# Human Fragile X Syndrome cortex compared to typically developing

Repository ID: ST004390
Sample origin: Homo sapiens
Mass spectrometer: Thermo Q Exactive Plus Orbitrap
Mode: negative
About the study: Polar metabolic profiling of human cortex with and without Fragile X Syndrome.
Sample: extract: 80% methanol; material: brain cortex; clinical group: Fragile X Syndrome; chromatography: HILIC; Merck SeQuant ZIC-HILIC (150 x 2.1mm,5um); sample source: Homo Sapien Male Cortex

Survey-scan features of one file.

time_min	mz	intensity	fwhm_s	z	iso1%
9.36	118.040	1.0e5	6	-	-
9.36	130.040	8.5e4	6	-	-
9.36	157.051	8.4e4	6	-	-
9.36	148.051	8.2e4	6	-	-
9.36	92.024	8.0e4	6	-	-
9.36	163.061	7.8e4	49	-	-
9.36	108.019	7.6e4	32	-	-
9.36	136.051	6.8e4	4	-	-
9.36	172.024	6.5e4	17	-	-
9.36	110.035	6.1e4	23	-	-
9.36	124.050	4.3e4	6	-	-
9.36	246.968	3.8e4	19	-	-
9.36	113.034	3.7e4	29	-	-
9.36	100.039	3.5e4	16	-	-
9.36	94.029	3.5e4	20	-	-
9.38	99.007	2.1e5	25	-	-
9.38	85.028	1.7e5	36	-	-
9.38	154.946	9.3e4	14	-	-
9.38	161.993	6.5e4	16	-	-
9.38	497.102	4.9e4	24	1	41
9.38	93.016	3.7e4	30	-	-
9.38	444.032	3.5e4	10	-	-
9.38	76.990	3.5e4	6	-	-
9.38	345.214	3.3e4	13	-	-
9.38	260.089	2.3e5	17	1	9
9.38	229.083	1.1e5	17	1	12
9.40	233.078	3.0e5	22	1	10
9.40	217.989	1.3e5	15	-	-
9.40	173.008	1.1e5	30	-	-
9.40	340.998	6.1e4	8	-	-
9.40	243.027	4.8e4	22	-	-
9.40	127.075	4.8e4	55	-	-
9.40	100.984	4.2e4	33	-	-
9.40	360.142	3.3e4	22	-	-
9.40	199.133	3.2e4	20	-	-
9.41	303.013	1.5e5	9	1	4
9.43	120.011	1.3e5	19	-	-
9.43	233.041	8.2e4	19	-	-
9.43	259.041	5.6e4	17	-	-
9.43	381.091	5.3e4	15	-	-
9.43	201.113	3.8e4	13	-	-
9.43	119.034	3.5e4	26	-	-
9.43	295.966	3.8e4	11	-	-
9.45	171.040	1.1e5	19	-	-
9.45	396.115	7.1e4	16	-	-
9.45	241.012	7.1e4	34	-	-
9.45	268.050	5.4e4	13	-	-
9.45	221.012	5.3e4	17	-	-
9.45	189.051	4.5e4	13	-	-
9.45	190.035	4.4e4	19	-	-
9.45	420.964	4.3e4	10	-	-
9.45	175.115	4.1e4	33	-	-
9.46	275.125	2.0e5	16	1	14
9.46	259.971	1.9e5	12	-	-
9.46	297.956	1.1e5	10	-	-
9.46	400.990	7.0e4	9	-	-
9.46	279.945	6.2e4	8	-	-
9.48	347.040	2.2e5	18	1	15
9.48	281.031	2.0e5	15	-	-
9.48	111.008	1.4e5	29	-	-
9.48	290.099	8.3e4	17	-	-
9.48	234.913	7.4e4	9	-	-
9.48	83.012	6.7e4	30	-	-
9.48	312.891	3.6e4	7	-	-
9.48	276.084	3.6e4	19	-	-
9.48	361.018	5.7e4	7	-	-
9.48	278.034	4.4e4	23	-	-
9.50	253.050	2.4e5	15	1	7
9.50	377.922	1.0e5	12	-	-
9.50	357.948	8.7e4	14	-	-
9.50	421.039	7.3e4	9	1	15
9.50	232.130	6.3e4	16	-	-
9.50	202.119	5.7e4	17	-	-
9.50	252.924	4.4e4	10	-	-
9.50	399.904	4.1e4	9	-	-
9.50	498.953	3.6e4	12	1	23
9.50	141.008	3.6e4	9	-	-
9.51	330.953	6.2e4	8	-	-
9.53	266.968	4.9e4	10	-	-
9.53	500.931	4.8e4	13	-	-
9.53	213.143	3.2e4	25	-	-
9.53	463.114	3.2e4	15	1	17
9.55	231.027	1.8e5	13	-	-
9.55	145.013	1.8e5	23	-	-
9.55	170.996	1.5e5	97	-	-
9.55	96.958	5.1e4	7	-	-
9.55	455.912	4.8e4	16	1	18
9.55	335.966	4.7e4	13	-	-
9.55	427.054	4.1e4	10	-	-
9.55	264.066	3.5e4	20	-	-
9.55	325.078	4.4e4	15	-	-
9.57	209.030	2.9e5	20	-	-
9.57	107.049	4.9e4	63	-	-
9.57	240.019	4.6e4	19	-	-
9.57	445.018	4.6e4	10	-	-
9.57	409.043	4.5e4	10	-	-
9.57	300.040	4.0e4	37	-	-
9.57	206.163	4.0e4	36	-	-
9.57	123.901	3.4e4	29	-	-
9.57	489.042	3.2e4	11	-	-
9.60	307.007	9.5e4	15	-	-
9.60	288.997	9.4e4	17	-	-
9.60	89.020	6.4e4	13	-	-
9.60	382.136	5.8e4	16	-	-
9.60	135.044	5.0e4	10	-	-
9.60	479.870	4.8e4	14	-	-
9.60	672.939	4.7e4	10	-	-
9.60	296.983	4.7e4	10	-	-
9.60	574.962	4.2e4	14	-	-
9.60	480.113	3.6e4	17	-	-
9.60	144.110	3.2e4	6	-	-
9.62	107.035	3.0e5	6	-	-
9.62	457.888	2.1e5	13	1	7
9.62	326.989	2.1e5	14	-	-
9.62	219.978	1.9e5	16	-	-
9.62	132.056	1.3e5	12	-	-
9.62	90.008	1.2e5	105	-	-
9.62	219.062	9.2e4	26	-	-
9.62	433.943	7.0e4	12	-	-
9.62	148.051	6.7e4	7	-	-
9.62	122.035	6.6e4	6	-	-
9.62	118.040	6.3e4	6	-	-
9.62	92.024	5.2e4	6	-	-
9.62	105.045	4.4e4	6	-	-
9.62	175.062	4.2e4	6	-	-
9.62	454.978	3.5e4	23	-	-
9.62	131.070	3.2e4	16	-	-
9.62	199.097	3.2e4	7	-	-
9.65	245.114	2.1e5	17	1	11
9.65	136.948	1.2e5	32	-	-
9.65	201.051	8.7e4	20	-	-
9.65	167.996	5.6e4	22	-	-
9.65	239.034	5.0e4	16	-	-
9.65	133.051	4.8e4	6	-	-
9.65	217.119	4.4e4	17	-	-
9.65	359.911	4.1e4	13	-	-
9.65	266.088	3.8e4	20	-	-
9.65	294.928	3.7e4	17	-	-
9.65	220.046	3.5e4	7	-	-
9.67	194.954	8.7e4	12	-	-
9.67	176.942	8.0e4	10	-	-
9.67	555.865	6.6e4	12	-	-
9.67	531.920	5.5e4	12	-	-
9.67	189.131	4.7e4	14	-	-
9.67	442.053	4.3e4	22	-	-
9.67	195.950	4.2e4	22	-	-
9.69	80.962	2.1e5	20	-	-
9.69	198.917	1.8e5	39	-	-
9.69	118.950	9.2e4	23	-	-
9.69	231.135	6.1e4	14	-	-
9.69	246.073	5.8e4	22	-	-
9.69	135.944	5.7e4	32	-	-
9.69	314.893	3.7e4	32	-	-
9.69	175.946	3.7e4	12	-	-
9.72	87.007	3.0e5	10	-	-
9.72	78.960	1.8e5	10	-	-
9.72	610.800	9.5e4	13	-	-
9.72	207.044	8.9e4	17	-	-
9.72	78.935	6.2e4	20	-	-
9.72	216.916	5.9e4	19	-	-
9.72	201.113	5.0e4	9	-	-
9.72	278.975	3.5e4	6	-	-
9.72	140.975	3.4e4	12	-	-
9.74	196.950	2.4e5	24	-	-
9.74	390.901	2.1e5	16	-	-
9.74	316.869	1.9e5	14	-	-
9.74	178.939	1.8e5	27	-	-
9.74	374.957	7.3e4	18	-	-
9.74	308.058	7.2e4	18	-	-
9.74	652.757	5.3e4	16	-	-
9.74	228.062	4.7e4	15	-	-
9.74	127.050	4.3e4	7	-	-
9.74	488.878	4.2e4	10	-	-
9.74	199.097	3.2e4	9	-	-
9.77	145.050	1.5e5	6	-	-
9.77	194.936	1.1e5	19	-	-
9.77	91.029	9.5e4	7	-	-
9.77	478.922	9.2e4	17	-	-
9.77	122.034	8.1e4	6	-	-
9.77	235.075	6.5e4	16	-	-
9.77	398.886	5.4e4	16	-	-
9.77	744.085	5.2e4	14	-	-
9.77	554.779	4.6e4	17	-	-
9.77	117.055	4.0e4	10	-	-
9.77	177.939	3.7e4	12	-	-
9.77	413.871	3.4e4	19	-	-
9.77	149.060	3.4e4	10	-	-
9.77	234.985	3.2e4	17	-	-
9.77	380.945	9.5e4	19	-	-
9.79	96.965	2.5e5	7	-	-
9.79	71.012	2.0e5	12	-	-
9.79	534.805	7.5e4	16	-	-
9.79	552.959	6.1e4	13	-	-
9.79	103.002	5.5e4	19	-	-
9.79	133.020	5.4e4	7	-	-
9.79	298.859	5.0e4	16	-	-
9.79	358.544	3.7e4	6	-	-
9.79	337.847	3.6e4	4	-	-
9.79	296.895	3.5e4	23	-	-
9.79	242.115	3.2e4	16	-	-
9.81	436.828	1.8e5	19	-	-
9.81	223.001	3.5e4	16	-	-
9.81	288.131	3.4e4	17	-	-
9.84	134.027	2.0e5	16	-	-
9.84	133.008	1.6e5	13	-	-
9.84	412.870	1.6e5	20	-	-
9.84	78.955	1.4e5	6	-	-
9.84	412.883	1.2e5	21	-	-
9.84	152.926	5.7e4	27	-	-
9.84	330.880	5.6e4	23	-	-
9.84	351.038	5.4e4	17	-	-
9.84	371.538	4.6e4	13	-	-
9.84	133.028	4.5e4	9	-	-
9.84	93.016	4.3e4	10	-	-
9.84	320.040	4.1e4	20	-	-
9.84	556.787	3.2e4	10	-	-
9.84	314.906	3.4e5	26	-	-
9.84	231.098	3.3e5	20	-	-
9.86	263.024	6.3e4	17	-	-
9.86	152.995	4.3e4	17	-	-
9.86	220.146	3.9e4	4	-	-
9.87	476.959	3.5e4	19	-	-
9.89	72.992	1.1e5	19	-	-
9.89	274.025	8.6e4	11	-	-
9.89	276.980	7.4e4	20	-	-
9.89	508.933	7.2e4	14	-	-
9.89	162.957	7.0e4	53	-	-
9.89	243.042	6.8e4	11	-	-
9.89	437.177	5.0e4	29	-	-
9.89	333.027	3.7e4	10	-	-
9.89	138.019	3.6e4	9	-	-
9.89	272.948	3.4e4	7	-	-
9.89	78.965	3.3e4	7	-	-
9.89	446.057	1.3e5	17	-	-
9.89	409.146	8.5e4	27	-	-
9.89	237.980	7.4e4	10	-	-
9.89	260.125	4.9e4	26	-	-
9.89	593.090	4.5e4	14	-	-
9.89	395.130	3.2e4	27	-	-
9.91	275.022	3.4e5	10	1	10
9.91	238.977	2.8e5	12	-	-
9.91	168.990	2.2e5	53	-	-
9.91	423.161	9.2e4	28	1	23
9.91	410.956	7.8e4	15	-	-
9.91	222.058	4.7e4	16	-	-
9.91	259.011	4.1e4	14	-	-
9.91	232.102	3.8e4	19	-	-
9.91	144.066	3.7e4	7	-	-
9.91	290.982	3.5e4	9	-	-
9.91	100.039	3.3e4	7	-	-
9.91	474.813	5.7e4	23	-	-
9.91	349.022	4.2e4	15	-	-
9.91	506.969	4.1e4	10	-	-
9.91	259.015	3.8e4	16	-	-
9.93	143.107	2.7e5	87	-	-
9.93	265.148	1.5e5	43	-	-
9.93	182.996	8.1e4	24	-	-
9.93	189.003	7.7e4	20	-	-
9.93	210.007	7.5e4	11	-	-
9.93	262.032	7.3e4	16	-	-
9.93	232.990	6.9e4	22	-	-
9.93	308.992	3.8e4	10	-	-
9.93	401.030	3.8e4	10	-	-
9.93	484.987	3.7e4	11	-	-
9.93	164.115	3.6e4	10	-	-
9.93	494.000	3.3e4	16	-	-
9.94	454.839	4.2e4	14	-	-
9.94	341.019	3.8e4	22	-	-
9.96	133.018	2.1e5	20	-	-
9.96	549.063	1.5e5	11	1	28
9.96	78.961	8.4e4	4	-	-
9.96	431.040	7.0e4	11	-	-
9.96	408.992	6.9e4	13	-	-
9.96	623.100	6.7e4	10	1	22
9.96	132.963	5.9e4	13	-	-
9.96	394.996	5.7e4	10	-	-
9.96	271.023	5.2e4	17	-	-
9.96	434.852	4.0e4	22	-	-
9.96	428.966	3.7e4	9	-	-
9.98	402.995	3.1e5	17	1	12
9.98	199.001	2.4e5	17	-	-
9.98	579.074	1.5e5	10	1	22
9.98	297.019	1.3e5	9	-	-
9.98	394.847	1.1e5	9	-	-
9.98	302.147	6.4e4	20	-	-
9.98	238.907	5.7e4	7	-	-
9.98	449.078	5.3e4	10	-	-
9.98	163.061	5.2e4	10	-	-
9.98	364.985	5.1e4	11	-	-
9.98	287.029	4.8e4	7	-	-
9.98	434.864	4.7e4	19	-	-
9.98	496.933	4.2e4	9	-	-
9.98	220.146	3.9e4	5	-	-
9.98	189.131	3.7e4	6	-	-
9.98	435.055	3.5e4	13	-	-
9.99	337.078	5.4e4	14	-	-
9.99	296.023	3.2e4	10	-	-
10.01	446.977	2.2e5	9	1	12
10.01	398.955	1.8e5	10	-	-
10.01	397.079	1.2e5	14	1	23
10.01	237.902	1.1e5	10	-	-
10.01	661.074	9.8e4	18	1	34
10.01	274.141	9.1e4	16	-	-
10.01	131.034	8.8e4	43	-	-
10.01	80.964	8.1e4	50	-	-
10.01	194.937	7.3e4	7	-	-
10.01	417.021	7.2e4	12	-	-
10.01	112.984	6.1e4	14	-	-
10.01	356.862	5.7e4	11	-	-
10.01	279.567	5.5e4	16	-	-
10.01	294.029	5.4e4	16	-	-
10.01	312.978	5.1e4	17	-	-
10.01	138.979	4.4e4	27	-	-
10.01	139.006	4.1e4	17	-	-
10.01	266.151	3.6e4	11	-	-
10.01	374.847	3.5e4	11	-	-
10.01	339.200	1.9e5	21	1	20
10.01	256.917	6.5e4	10	-	-
10.03	121.028	3.2e5	58	-	-
10.03	101.023	2.6e5	39	-	-
10.03	535.038	2.2e5	13	1	19
10.03	193.035	1.8e5	16	-	-
10.03	296.869	1.8e5	11	-	-
10.03	316.954	1.7e5	10	-	-
10.03	255.913	1.6e5	11	-	-
10.03	96.008	1.3e5	6	-	-
10.03	238.899	1.2e5	10	-	-
10.03	416.966	9.3e4	23	-	-
10.03	369.977	6.5e4	12	-	-
10.03	315.958	5.5e4	10	-	-
10.03	105.018	5.3e4	9	-	-
10.03	176.950	4.8e4	7	-	-
10.03	263.475	4.8e4	7	-	-
10.03	439.100	4.3e4	14	-	-
10.03	232.902	4.0e4	34	-	-
10.03	330.989	3.6e4	10	-	-
10.03	435.119	3.5e4	26	-	-
10.03	173.117	3.4e4	14	-	-
10.03	154.946	3.4e4	6	-	-
10.03	297.153	1.9e5	17	1	18
10.03	379.069	1.3e5	14	-	-
10.03	477.082	7.2e4	10	-	-
10.03	323.029	7.0e4	14	-	-
10.03	336.887	6.7e4	16	-	-
10.03	404.053	4.9e4	12	-	-
10.03	315.880	4.8e4	10	-	-
10.03	378.073	3.7e4	16	-	-
10.03	396.082	3.5e4	14	-	-
10.03	453.076	3.2e4	17	-	-
10.05	278.036	2.8e5	10	-	-
10.05	367.010	2.0e5	9	-	-
10.05	99.007	2.0e5	21	-	-
10.05	284.023	1.9e5	10	-	-
10.05	175.946	1.6e5	16	-	-
10.05	362.996	1.6e5	13	-	-
10.05	251.052	1.6e5	21	-	-
10.05	329.021	1.4e5	11	-	-
10.05	256.910	1.2e5	13	-	-
10.05	159.029	1.1e5	19	-	-
10.05	282.021	1.1e5	17	-	-
10.05	594.127	1.0e5	11	-	-
10.05	176.943	1.0e5	16	-	-
10.05	205.052	8.5e4	17	-	-
10.05	202.942	8.1e4	17	-	-
10.05	236.988	7.4e4	20	-	-
10.05	156.935	7.3e4	16	-	-
10.05	171.006	5.7e4	14	-	-
10.05	276.895	4.9e4	11	-	-
10.05	253.924	4.1e4	11	-	-
10.05	250.039	3.8e4	14	-	-
10.05	294.880	3.8e4	16	-	-
10.05	163.024	3.6e4	6	-	-
10.05	328.937	3.4e4	24	-	-
10.05	273.038	3.3e4	14	-	-
10.06	362.000	4.8e4	13	-	-
10.06	418.974	3.7e4	11	-	-
10.06	316.877	3.6e4	11	-	-
10.08	96.008	3.4e5	4	-	-
10.08	201.037	2.9e5	17	-	-
10.08	141.018	2.3e5	16	-	-
10.08	107.035	2.1e5	7	-	-
10.08	123.044	2.1e5	290	-	-
10.08	109.039	1.7e5	9	-	-
10.08	121.040	1.5e5	58	-	-
10.08	132.056	1.2e5	9	-	-
10.08	83.024	1.2e5	9	-	-
10.08	357.071	1.1e5	11	-	-
10.08	91.029	7.1e4	7	-	-
10.08	177.040	6.5e4	19	-	-
10.08	143.034	6.2e4	13	-	-
10.08	369.110	5.6e4	9	-	-
10.08	500.092	5.2e4	7	-	-
10.08	97.149	4.3e4	37	-	-
10.08	381.086	3.1e4	13	-	-
10.08	252.924	3.3e5	14	-	-
10.08	317.099	2.0e5	17	1	23
10.08	261.008	1.7e5	17	-	-
10.08	482.102	1.6e5	17	1	22
10.08	307.080	9.3e4	24	-	-
10.08	235.913	7.0e4	10	-	-
